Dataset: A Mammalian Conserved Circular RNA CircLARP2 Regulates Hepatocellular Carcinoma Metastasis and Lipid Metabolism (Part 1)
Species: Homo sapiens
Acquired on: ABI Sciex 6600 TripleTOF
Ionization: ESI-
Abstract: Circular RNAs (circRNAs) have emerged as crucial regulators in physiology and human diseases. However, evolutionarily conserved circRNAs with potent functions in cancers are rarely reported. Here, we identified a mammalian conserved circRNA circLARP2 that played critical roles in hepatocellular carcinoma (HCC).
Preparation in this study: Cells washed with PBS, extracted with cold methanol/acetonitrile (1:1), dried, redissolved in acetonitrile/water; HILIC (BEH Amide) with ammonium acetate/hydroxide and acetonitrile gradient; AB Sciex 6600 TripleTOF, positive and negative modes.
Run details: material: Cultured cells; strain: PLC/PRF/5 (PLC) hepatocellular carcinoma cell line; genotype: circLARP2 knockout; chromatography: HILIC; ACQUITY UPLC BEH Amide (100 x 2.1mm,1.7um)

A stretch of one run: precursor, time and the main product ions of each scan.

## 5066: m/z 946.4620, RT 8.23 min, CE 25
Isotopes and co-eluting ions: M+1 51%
100.0929; 0.06
121.8390; 0.05
146.9606; 0.06
174.9560; 1.00
179.9032; 0.05
242.9434; 0.09
628.0750; 0.05

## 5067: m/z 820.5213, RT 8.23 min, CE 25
152.9949; 0.46
255.2325; 1.00
281.2499; 0.48
282.2517; 0.25
297.2447; 0.20
327.2359; 0.21
390.7884; 0.17
391.2281; 0.44
407.7558; 0.19
409.2391; 0.30
655.4678; 0.17
719.4710; 0.28
760.5487; 0.31
820.5268; 0.23

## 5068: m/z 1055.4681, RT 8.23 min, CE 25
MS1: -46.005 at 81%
96.0685; 0.27
129.8324; 0.28
166.8929; 0.30
253.7290; 0.27
324.9669; 0.69
334.8822; 0.29
344.0705; 0.28
392.9543; 0.61
417.0135; 1.00

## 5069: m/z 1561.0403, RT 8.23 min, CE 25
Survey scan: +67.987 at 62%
78.9581; 0.06
85.1578; 0.05
152.9947; 0.08
216.2085; 0.06
217.1844; 0.08
241.0121; 0.18
255.2330; 0.22
303.2342; 0.22
391.2285; 0.14
546.2946; 0.06
553.2860; 0.08
857.5229; 1.00
858.5188; 0.10
1127.7837; 0.07

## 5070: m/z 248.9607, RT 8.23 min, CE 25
112.9849; 1.00
180.9107; 0.04

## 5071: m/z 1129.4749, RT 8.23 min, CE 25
309.1000; 0.68
556.2012; 0.79
857.5178; 1.00
1012.4229; 0.69

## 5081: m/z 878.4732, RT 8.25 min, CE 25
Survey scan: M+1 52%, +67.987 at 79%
126.9447; 0.07
146.9606; 0.23
174.9560; 1.00
299.6966; 0.06
301.9047; 0.15
548.7691; 0.07
597.9795; 0.08

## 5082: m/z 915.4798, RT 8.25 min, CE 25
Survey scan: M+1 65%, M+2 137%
241.0140; 0.29
303.2295; 0.29
331.7975; 0.29
413.3380; 0.31
641.3977; 0.35
857.5248; 1.00

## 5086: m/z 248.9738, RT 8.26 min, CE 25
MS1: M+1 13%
112.9850; 0.14
248.9740; 1.00

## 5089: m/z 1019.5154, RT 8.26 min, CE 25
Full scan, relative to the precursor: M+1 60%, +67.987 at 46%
152.9956; 0.04
223.0032; 0.08
241.0128; 0.25
281.2492; 0.21
301.9002; 0.14
303.2350; 0.17
318.2129; 0.04
336.0742; 0.05
417.2441; 0.14
579.2982; 0.08
883.5375; 1.00
902.3564; 0.04
967.1501; 0.05

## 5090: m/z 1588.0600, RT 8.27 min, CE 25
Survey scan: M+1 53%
78.9581; 0.16
112.9849; 0.22
152.9957; 0.15
241.0108; 0.37
255.2336; 0.13
281.2491; 0.29
301.9000; 0.12
303.2344; 0.34
417.2401; 0.13
857.5204; 0.44
858.5220; 0.42
883.5383; 0.74
884.5434; 1.00
1036.5764; 0.13

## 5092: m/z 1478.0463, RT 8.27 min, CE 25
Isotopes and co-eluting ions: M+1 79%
162.0200; 0.06
164.8152; 0.06
227.2022; 0.27
234.7705; 0.06
252.1606; 0.06
253.2181; 1.00
301.9478; 0.12
313.1424; 0.05
378.1901; 0.05
486.0840; 0.06
688.4966; 0.42
714.5104; 0.35
1004.6782; 0.06
1054.2119; 0.06

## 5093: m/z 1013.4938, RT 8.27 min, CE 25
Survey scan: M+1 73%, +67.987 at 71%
122.0164; 0.08
213.2431; 0.06
236.9503; 0.13
254.9594; 0.14
371.0089; 0.19
374.3346; 0.06
399.0033; 0.36
417.0136; 1.00
601.4739; 0.06
635.2517; 0.13
657.2384; 0.08
681.2576; 0.16
703.2460; 0.13
828.3893; 0.06

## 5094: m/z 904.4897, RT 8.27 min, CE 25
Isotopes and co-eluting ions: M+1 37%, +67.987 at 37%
101.0239; 0.06
118.9661; 0.04
146.9610; 0.28
174.9561; 1.00
350.0268; 0.03
694.8496; 0.04
727.6677; 0.04
802.5508; 0.04
858.6019; 0.13

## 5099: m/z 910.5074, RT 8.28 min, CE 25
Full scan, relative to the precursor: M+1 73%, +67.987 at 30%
112.9849; 1.00
180.9734; 0.09
241.0139; 0.05
281.2496; 0.04
301.8982; 0.04

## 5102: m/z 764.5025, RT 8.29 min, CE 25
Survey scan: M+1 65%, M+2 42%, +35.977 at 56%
168.0437; 0.08
224.0693; 0.04
227.2027; 0.25
253.2181; 1.00
253.2473; 0.05
277.2186; 0.04
281.2487; 0.04
285.2586; 0.03
303.2337; 0.30
329.2497; 0.46
478.2965; 0.04
704.5475; 0.03
714.5114; 0.18

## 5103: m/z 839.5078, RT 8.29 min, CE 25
124.1588; 0.24
233.0884; 0.27
279.2332; 0.84
281.2492; 1.00
297.9085; 0.26
709.7133; 0.31
771.5222; 0.37

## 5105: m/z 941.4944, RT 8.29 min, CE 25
161.2012; 0.10
236.2841; 0.10
241.0123; 0.27
281.2496; 0.30
303.2339; 0.26
579.2970; 0.14
883.5349; 1.00

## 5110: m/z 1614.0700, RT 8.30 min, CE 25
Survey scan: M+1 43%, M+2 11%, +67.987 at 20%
78.9583; 0.10
112.9852; 0.16
152.9955; 0.07
223.0024; 0.07
241.0125; 0.36
281.2500; 0.38
282.2536; 0.08
301.8919; 0.06
303.2343; 0.30
304.2382; 0.11
417.2444; 0.14
579.2964; 0.10
883.5396; 0.82
884.5411; 1.00

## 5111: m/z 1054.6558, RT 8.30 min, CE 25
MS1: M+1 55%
89.0236; 0.48
101.0235; 0.45
113.0235; 0.25
143.0345; 0.27
161.0448; 0.45
179.0558; 0.60
180.0731; 0.19
221.0673; 0.37
242.2119; 0.18
263.0781; 0.33
428.4101; 0.18
684.5360; 0.24
851.5885; 0.19
1008.6579; 1.00

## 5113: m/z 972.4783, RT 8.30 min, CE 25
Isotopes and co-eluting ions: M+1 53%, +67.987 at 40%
146.9607; 0.08
174.9559; 1.00
242.9430; 0.08
381.7990; 0.05
897.3369; 0.05

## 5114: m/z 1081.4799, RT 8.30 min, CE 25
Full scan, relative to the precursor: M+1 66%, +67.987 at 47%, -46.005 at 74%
321.2625; 0.23
324.9657; 0.95
371.0049; 0.30
392.9532; 0.74
399.0026; 0.34
417.0138; 1.00
573.1048; 0.23
681.2611; 0.35
703.2396; 0.33
989.8590; 0.26

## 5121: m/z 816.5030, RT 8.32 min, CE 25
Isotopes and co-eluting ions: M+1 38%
112.9849; 1.00

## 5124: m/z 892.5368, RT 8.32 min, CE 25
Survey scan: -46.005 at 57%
112.9850; 1.00
113.4733; 0.08
114.4748; 0.09
152.1936; 0.09
301.6953; 0.09

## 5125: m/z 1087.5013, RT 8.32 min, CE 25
166.8897; 0.12
276.8810; 0.12
281.2507; 0.17
283.8533; 0.11
303.2354; 0.16
330.9812; 0.21
398.9689; 0.28
492.1911; 0.13
502.3734; 0.13
646.9747; 0.12
678.4244; 0.11
883.5392; 1.00
1069.5291; 0.16

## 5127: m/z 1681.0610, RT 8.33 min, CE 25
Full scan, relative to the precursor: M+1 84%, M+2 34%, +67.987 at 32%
102.6746; 0.05
104.5537; 0.05
217.8712; 0.06
241.0126; 0.19
281.2498; 0.17
297.0409; 0.06
301.9806; 0.08
303.2338; 0.13
376.1221; 0.05
417.2434; 0.08
579.2965; 0.10
608.7145; 0.05
883.5370; 1.00
1250.2512; 0.05

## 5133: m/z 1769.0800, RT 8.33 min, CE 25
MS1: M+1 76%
78.9582; 0.11
152.9950; 0.08
223.0018; 0.10
241.0126; 0.30
281.2499; 0.34
282.2527; 0.13
297.0409; 0.05
303.2343; 0.33
304.2379; 0.09
417.2445; 0.14
418.2463; 0.07
579.2984; 0.12
883.5391; 1.00
884.5413; 0.99

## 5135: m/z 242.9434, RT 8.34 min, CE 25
146.9608; 0.24
174.9559; 1.00

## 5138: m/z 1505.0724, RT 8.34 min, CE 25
79.1158; 0.08
175.2899; 0.08
222.6849; 0.09
243.1736; 0.08
253.2180; 1.00
254.2226; 0.24
478.2889; 0.11
497.9291; 0.08
510.1418; 0.09
589.9988; 0.09
714.5092; 0.41
715.5175; 0.31

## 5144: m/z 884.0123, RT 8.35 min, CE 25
78.9582; 0.21
152.9956; 0.29
223.0016; 0.21
241.0125; 0.94
259.2441; 0.08
281.2497; 1.00
282.2528; 0.13
297.0396; 0.14
303.2341; 0.87
304.2374; 0.12
417.2429; 0.34
418.2477; 0.09
579.2967; 0.29
597.3068; 0.09
